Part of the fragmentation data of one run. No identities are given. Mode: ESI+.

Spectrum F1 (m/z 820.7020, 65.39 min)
98.0966 = 41
99.1001 = 4
184.0732 = 100
185.0771 = 15
467.3746 = 9
468.3777 = 12
552.5042 = 9
723.5329 = 12
803.6948 = 11

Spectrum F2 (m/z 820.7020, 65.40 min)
183.8994 = 4
467.4503 = 8
468.5482 = 8
483.4304 = 9
484.9998 = 8
589.5475 = 8
698.3763 = 7
723.5261 = 100
762.5555 = 10
778.5620 = 4
784.6394 = 11
794.0626 = 10
794.9904 = 6
803.9254 = 22

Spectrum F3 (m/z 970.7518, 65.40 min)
353.1185 = 15
393.2054 = 19
439.4529 = 16
467.3944 = 29
547.3568 = 15
548.5095 = 17
560.6812 = 17
609.6611 = 31
649.5316 = 25
792.1553 = 23
825.8752 = 16
870.9612 = 17
872.7197 = 18
888.8137 = 17
910.4288 = 37
934.7102 = 18
936.7432 = 28
938.8113 = 20
952.0138 = 28
952.9456 = 77
957.6902 = 17
970.7570 = 100

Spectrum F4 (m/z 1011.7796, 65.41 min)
368.0061 = 5
402.3147 = 7
525.5425 = 4
576.6307 = 6
742.8507 = 9
745.3538 = 12
812.5262 = 3
837.7139 = 8
853.1382 = 5
861.6754 = 7
894.7871 = 6
926.7328 = 11
939.3499 = 5
949.9623 = 9
953.0725 = 5
954.6234 = 8
965.0753 = 5
985.7968 = 9
993.1854 = 21
994.0959 = 22
994.7968 = 6
1011.7743 = 100

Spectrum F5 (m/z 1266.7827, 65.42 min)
588.3594 = 35
614.6298 = 40
638.7004 = 73
653.2593 = 30
719.9700 = 26
733.9920 = 64
774.7721 = 28
863.0400 = 55
944.3785 = 80
971.8646 = 37
982.9209 = 44
995.8654 = 24
1015.7670 = 23
1076.5647 = 23
1120.9708 = 23
1135.0721 = 23
1146.0465 = 64
1207.3225 = 40
1221.9818 = 35
1248.8173 = 29
1249.5885 = 100
1250.2955 = 27

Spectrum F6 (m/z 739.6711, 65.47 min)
363.3593 = 13
439.4235 = 59
440.4822 = 16
453.4071 = 100
454.3961 = 11
467.5374 = 15
468.5384 = 24
538.6218 = 27
539.5006 = 14
576.6035 = 15
577.4456 = 22
578.5905 = 26
593.5762 = 66
615.6129 = 16
641.6154 = 21
663.6140 = 10
680.3939 = 10
689.5359 = 9
696.6473 = 22
707.5005 = 11
721.7114 = 21
722.6844 = 34

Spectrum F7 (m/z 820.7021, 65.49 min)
98.0964 = 21
184.0727 = 100
185.0765 = 11
186.0768 = 6
467.3728 = 16
551.5017 = 7
820.7021 = 33

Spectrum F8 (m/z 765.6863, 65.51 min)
101.0910 = 6
109.1018 = 8
140.0622 = 6
146.9816 = 85
154.1239 = 7
165.1260 = 6
184.0729 = 38
185.0751 = 13
186.0786 = 9
200.8081 = 6
235.1560 = 6
290.2550 = 7
299.1799 = 27
327.1740 = 89
345.1837 = 18
417.8041 = 6
435.4845 = 6
564.3685 = 6
643.3834 = 6
667.4700 = 100

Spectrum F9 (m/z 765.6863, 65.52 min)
184.1145 = 4
217.2545 = 7
345.2950 = 13
376.6548 = 5
483.5621 = 8
485.5632 = 5
509.4841 = 4
582.3737 = 14
583.6522 = 5
619.6193 = 100
620.7183 = 18
641.5994 = 41
642.6731 = 21
667.6089 = 56
682.7148 = 4
694.1985 = 14
747.6333 = 6
757.5345 = 13

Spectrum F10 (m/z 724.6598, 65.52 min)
328.2830 = 6
361.3318 = 39
364.2546 = 100
386.3274 = 7
481.5223 = 5
626.5762 = 15
627.6909 = 6
664.4285 = 5
666.7424 = 10
667.6814 = 6
681.5928 = 49
682.6139 = 11
706.5107 = 46
707.6414 = 25
715.7806 = 5
724.6619 = 80

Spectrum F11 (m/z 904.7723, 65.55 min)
183.9944 = 100
493.5209 = 5
574.4295 = 5
577.6356 = 5
592.6661 = 7
619.5703 = 5
763.8142 = 19
845.6532 = 20
846.7952 = 58
861.8882 = 5
887.8541 = 8

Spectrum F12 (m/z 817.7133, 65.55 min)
184.1052 = 100
185.0787 = 37
373.4390 = 36
376.7417 = 25
504.1962 = 12
561.6302 = 29
635.6208 = 45
671.8279 = 31
690.4319 = 36
693.9817 = 58
719.3811 = 23
758.6393 = 48
788.0895 = 49
802.1309 = 48

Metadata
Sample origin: Homo sapiens
Mass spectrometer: LTQ Orbitrap Velos
Time: 36 h
Extract: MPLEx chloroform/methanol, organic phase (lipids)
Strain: Calu-3
Material: cultured lung cells, lipid extract
Treatment: mock infection
Method: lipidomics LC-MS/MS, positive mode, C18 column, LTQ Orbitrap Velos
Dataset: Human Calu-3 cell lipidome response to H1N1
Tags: omics, lipidomics, H7N9
MassIVE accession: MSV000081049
